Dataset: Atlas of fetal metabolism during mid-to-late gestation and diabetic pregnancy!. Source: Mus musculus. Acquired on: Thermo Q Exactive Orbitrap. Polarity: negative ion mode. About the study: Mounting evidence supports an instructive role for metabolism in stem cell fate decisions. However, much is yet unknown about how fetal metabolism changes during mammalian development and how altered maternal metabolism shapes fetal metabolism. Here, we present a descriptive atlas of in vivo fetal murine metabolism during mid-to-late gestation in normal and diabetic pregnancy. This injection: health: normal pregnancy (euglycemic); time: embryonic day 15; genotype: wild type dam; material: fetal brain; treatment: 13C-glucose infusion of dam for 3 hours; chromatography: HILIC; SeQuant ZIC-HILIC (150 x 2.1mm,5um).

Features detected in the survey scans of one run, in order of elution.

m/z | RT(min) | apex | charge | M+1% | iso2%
196.9272 | 12.13 | 2.4e4 | - | - | -
312.0097 | 12.13 | 2.4e4 | - | - | -
194.8762 | 12.13 | 2.1e4 | - | - | -
194.9506 | 12.13 | 1.7e4 | - | - | -
313.9294 | 12.13 | 1.4e4 | - | - | -
184.9662 | 12.19 | 9.2e4 | - | - | -
194.9387 | 12.19 | 2.2e4 | - | - | -
154.9456 | 12.24 | 9.1e4 | - | - | -
173.9559 | 12.24 | 7.0e4 | 1 | 17 | -
232.9232 | 12.24 | 6.9e4 | - | - | -
174.9531 | 12.24 | 4.7e4 | - | - | -
258.9197 | 12.24 | 3.1e4 | - | - | -
276.9305 | 12.24 | 2.8e4 | - | - | -
343.0617 | 12.24 | 2.5e4 | - | - | -
112.0023 | 12.24 | 1.2e4 | - | - | -
265.0558 | 12.30 | 1.4e5 | - | - | -
313.1842 | 12.30 | 1.3e5 | - | - | -
203.0871 | 12.30 | 8.8e4 | - | - | -
291.0537 | 12.30 | 5.4e4 | - | - | -
251.0610 | 12.30 | 4.9e4 | - | - | -
285.0367 | 12.30 | 4.4e4 | - | - | -
287.0376 | 12.30 | 3.8e4 | - | - | -
243.0798 | 12.30 | 3.2e4 | - | - | -
238.1071 | 12.30 | 2.8e4 | - | - | -
145.1148 | 12.30 | 2.4e4 | - | - | -
293.1746 | 12.30 | 2.3e4 | - | - | -
170.0998 | 12.30 | 2.3e4 | - | - | -
381.2013 | 12.30 | 2.2e4 | - | - | -
356.1846 | 12.30 | 2.1e4 | - | - | -
336.8965 | 12.30 | 2.0e4 | - | - | -
269.0595 | 12.30 | 1.7e4 | - | - | -
116.9186 | 12.30 | 1.3e4 | - | - | -
185.0890 | 12.36 | 1.8e5 | - | - | -
229.0791 | 12.36 | 8.6e4 | - | - | -
115.9189 | 12.36 | 8.4e4 | - | - | -
219.0648 | 12.36 | 7.1e4 | - | - | -
245.0221 | 12.36 | 6.9e4 | - | - | -
269.0720 | 12.36 | 4.4e4 | - | - | -
223.0865 | 12.36 | 3.5e4 | - | - | -
457.0177 | 12.36 | 3.5e4 | - | - | -
209.0076 | 12.36 | 2.7e4 | - | - | -
156.0650 | 12.36 | 2.3e4 | - | - | -
361.1486 | 12.36 | 1.6e4 | - | - | -
226.1071 | 12.36 | 1.5e4 | - | - | -
301.0641 | 12.36 | 1.3e4 | - | - | -
94.9913 | 12.41 | 1.2e5 | - | - | -
440.0189 | 12.41 | 1.2e5 | 1 | 16 | -
462.0019 | 12.41 | 5.5e4 | - | - | -
553.1300 | 12.41 | 5.2e4 | 1 | 26 | -
504.1122 | 12.41 | 4.6e4 | - | - | -
510.1299 | 12.41 | 4.6e4 | - | - | -
344.0479 | 12.41 | 4.4e4 | - | - | -
510.1145 | 12.41 | 3.9e4 | - | - | -
526.0928 | 12.41 | 3.8e4 | - | - | -
723.0422 | 12.41 | 3.3e4 | - | - | -
532.1125 | 12.41 | 2.9e4 | - | - | -
483.9830 | 12.41 | 2.7e4 | - | - | -
446.0158 | 12.41 | 2.4e4 | - | - | -
729.0535 | 12.41 | 2.3e4 | - | - | -
441.9673 | 12.41 | 2.3e4 | - | - | -
196.0350 | 12.41 | 2.1e4 | - | - | -
523.9919 | 12.41 | 2.0e4 | - | - | -
157.0600 | 12.41 | 2.0e4 | - | - | -
360.0141 | 12.41 | 1.8e4 | - | - | -
152.0700 | 12.41 | 1.6e4 | - | - | -
194.0282 | 12.46 | 2.3e5 | - | - | -
531.1472 | 12.46 | 1.0e5 | - | - | -
320.1412 | 12.46 | 8.5e4 | - | - | -
195.0317 | 12.46 | 8.0e4 | - | - | -
490.1225 | 12.46 | 7.5e4 | 1 | 20 | -
488.1344 | 12.46 | 7.3e4 | 1 | 33 | -
687.0698 | 12.46 | 3.2e4 | - | - | -
182.9958 | 12.46 | 2.7e4 | - | - | -
302.1239 | 12.46 | 2.1e4 | - | - | -
237.1329 | 12.46 | 1.7e4 | - | - | -
205.1583 | 12.46 | 1.6e4 | - | - | -
99.0068 | 12.46 | 1.5e4 | - | - | -
131.0697 | 12.46 | 1.5e4 | - | - | -
187.0959 | 12.46 | 1.4e4 | - | - | -
169.0855 | 12.46 | 1.4e4 | - | - | -
269.2109 | 12.46 | 1.2e4 | - | - | -
324.0740 | 12.52 | 1.8e5 | 1 | 34 | 11
137.5308 | 12.52 | 1.8e5 | - | - | -
172.0598 | 12.52 | 1.8e5 | - | - | -
80.0153 | 12.52 | 1.5e5 | - | - | -
284.0396 | 12.52 | 1.2e5 | - | - | -
984.1786 | 12.52 | 1.2e5 | 1 | 51 | -
679.0789 | 12.52 | 1.1e5 | 1 | 24 | -
196.0597 | 12.52 | 1.1e5 | - | - | -
71.2376 | 12.52 | 8.8e4 | - | - | -
173.0074 | 12.52 | 8.5e4 | - | - | -
150.5204 | 12.52 | 7.8e4 | - | - | -
423.0373 | 12.52 | 7.3e4 | - | - | -
665.0888 | 12.52 | 5.9e4 | - | - | -
129.0272 | 12.52 | 5.1e4 | - | - | -
852.2153 | 12.52 | 4.9e4 | - | - | -
761.0861 | 12.52 | 4.2e4 | - | - | -
306.0631 | 12.52 | 4.1e4 | - | - | -
107.5204 | 12.52 | 3.6e4 | - | - | -
213.0627 | 12.52 | 3.3e4 | - | - | -
346.0568 | 12.52 | 3.3e4 | - | - | -
86.0226 | 12.52 | 3.2e4 | - | - | -
129.5152 | 12.52 | 3.0e4 | - | - | -
362.0165 | 12.52 | 2.9e4 | - | - | -
75.5127 | 12.52 | 2.8e4 | - | - | -
71.2367 | 12.52 | 2.7e4 | - | - | -
258.0603 | 12.52 | 1.7e4 | - | - | -
80.2662 | 12.52 | 1.6e4 | - | - | -
122.0311 | 12.52 | 1.6e4 | - | - | -
144.0649 | 12.52 | 1.5e4 | - | - | -
424.0339 | 12.57 | 2.4e5 | 1 | 19 | -
685.0940 | 12.57 | 1.9e5 | 1 | 25 | 8
320.1170 | 12.57 | 1.5e5 | - | - | -
182.9360 | 12.57 | 1.2e5 | - | - | -
502.0106 | 12.57 | 1.1e5 | 1 | 24 | -
182.9869 | 12.57 | 9.3e4 | - | - | -
320.1345 | 12.57 | 8.0e4 | - | - | -
380.0270 | 12.57 | 7.6e4 | - | - | -
701.0599 | 12.57 | 6.2e4 | - | - | -
398.0371 | 12.57 | 5.9e4 | - | - | -
362.0290 | 12.57 | 4.7e4 | - | - | -
184.9325 | 12.57 | 4.0e4 | - | - | -
417.9907 | 12.57 | 3.8e4 | - | - | -
182.9459 | 12.57 | 3.3e4 | - | - | -
182.9803 | 12.57 | 3.2e4 | - | - | -
302.0732 | 12.57 | 2.9e4 | - | - | -
182.9295 | 12.57 | 2.9e4 | - | - | -
874.1964 | 12.57 | 2.9e4 | - | - | -
184.8917 | 12.57 | 2.4e4 | - | - | -
182.9758 | 12.57 | 2.0e4 | - | - | -
190.9897 | 12.57 | 1.4e4 | - | - | -
138.0326 | 12.57 | 1.3e4 | - | - | -
343.0458 | 12.62 | 1.7e5 | - | - | -
342.0305 | 12.62 | 1.0e5 | 1 | 21 | -
358.0166 | 12.62 | 1.0e5 | - | - | -
707.0748 | 12.62 | 6.9e4 | - | - | -
306.1652 | 12.62 | 5.1e4 | - | - | -
244.1650 | 12.62 | 3.5e4 | - | - | -
501.0146 | 12.62 | 2.7e4 | - | - | -
532.1503 | 12.62 | 2.3e4 | - | - | -
94.9689 | 12.62 | 1.8e4 | - | - | -
512.1048 | 12.62 | 1.8e4 | - | - | -
579.9875 | 12.62 | 1.7e4 | - | - | -
126.0543 | 12.62 | 1.6e4 | - | - | -
158.0805 | 12.62 | 1.5e4 | - | - | -
358.0071 | 12.68 | 6.8e4 | - | - | -
182.8980 | 12.68 | 5.7e4 | - | - | -
440.0060 | 12.68 | 5.2e4 | - | - | -
379.9989 | 12.68 | 3.4e4 | - | - | -
184.9509 | 12.68 | 2.7e4 | - | - | -
575.1118 | 12.68 | 2.1e4 | - | - | -
783.0659 | 12.68 | 2.0e4 | - | - | -
535.9931 | 12.68 | 1.9e4 | - | - | -
360.0412 | 12.68 | 1.9e4 | - | - | -
129.0369 | 12.68 | 1.3e4 | - | - | -
138.9858 | 12.68 | 1.3e4 | - | - | -
386.0062 | 12.73 | 5.8e4 | - | - | -
183.0293 | 12.73 | 5.7e4 | - | - | -
364.0121 | 12.73 | 5.3e4 | 1 | 37 | -
461.9868 | 12.73 | 3.4e4 | - | - | -
379.9883 | 12.73 | 1.9e4 | - | - | -
316.8887 | 12.73 | 1.8e4 | - | - | -
385.9937 | 12.73 | 1.5e4 | - | - | -
557.9744 | 12.73 | 1.5e4 | - | - | -
272.8820 | 12.79 | 1.8e5 | - | - | -
192.9099 | 12.79 | 6.3e4 | - | - | -
273.8819 | 12.79 | 3.8e4 | - | - | -
350.8584 | 12.79 | 2.1e4 | - | - | -
115.9190 | 12.79 | 1.6e4 | - | - | -
287.0374 | 12.79 | 1.4e4 | - | - | -
194.9336 | 12.79 | 1.3e4 | - | - | -
309.0513 | 12.79 | 1.3e4 | - | - | -
195.9042 | 12.84 | 2.0e5 | 1 | 8 | -
114.9324 | 12.84 | 5.0e4 | - | - | -
196.9016 | 12.84 | 5.0e4 | - | - | -
516.1541 | 12.84 | 4.7e4 | - | - | -
494.1714 | 12.84 | 4.6e4 | - | - | -
290.8926 | 12.84 | 2.8e4 | - | - | -
112.9356 | 12.84 | 2.6e4 | - | - | -
538.1363 | 12.84 | 2.3e4 | - | - | -
336.8967 | 12.84 | 2.3e4 | - | - | -
274.8794 | 12.84 | 1.4e4 | - | - | -
291.0540 | 12.84 | 1.4e4 | - | - | -
319.0618 | 12.89 | 1.1e5 | - | - | -
154.9456 | 12.95 | 1.3e5 | - | - | -
341.1900 | 12.95 | 4.8e4 | - | - | -
154.0604 | 12.95 | 4.3e4 | - | - | -
173.1268 | 12.95 | 4.2e4 | - | - | -
173.0949 | 12.95 | 2.6e4 | - | - | -
173.0803 | 12.95 | 2.6e4 | - | - | -
116.9407 | 12.95 | 1.4e4 | - | - | -
369.1960 | 13.00 | 1.5e5 | 1 | 18 | -
235.0775 | 13.00 | 1.2e5 | 1 | 8 | -
347.2143 | 13.00 | 1.0e5 | 1 | 16 | -
293.0619 | 13.00 | 7.3e4 | - | - | -
384.1904 | 13.00 | 6.3e4 | - | - | -
257.0855 | 13.00 | 6.0e4 | - | - | -
271.0802 | 13.00 | 5.8e4 | - | - | -
229.0604 | 13.00 | 5.7e4 | - | - | -
391.1780 | 13.00 | 4.9e4 | - | - | -
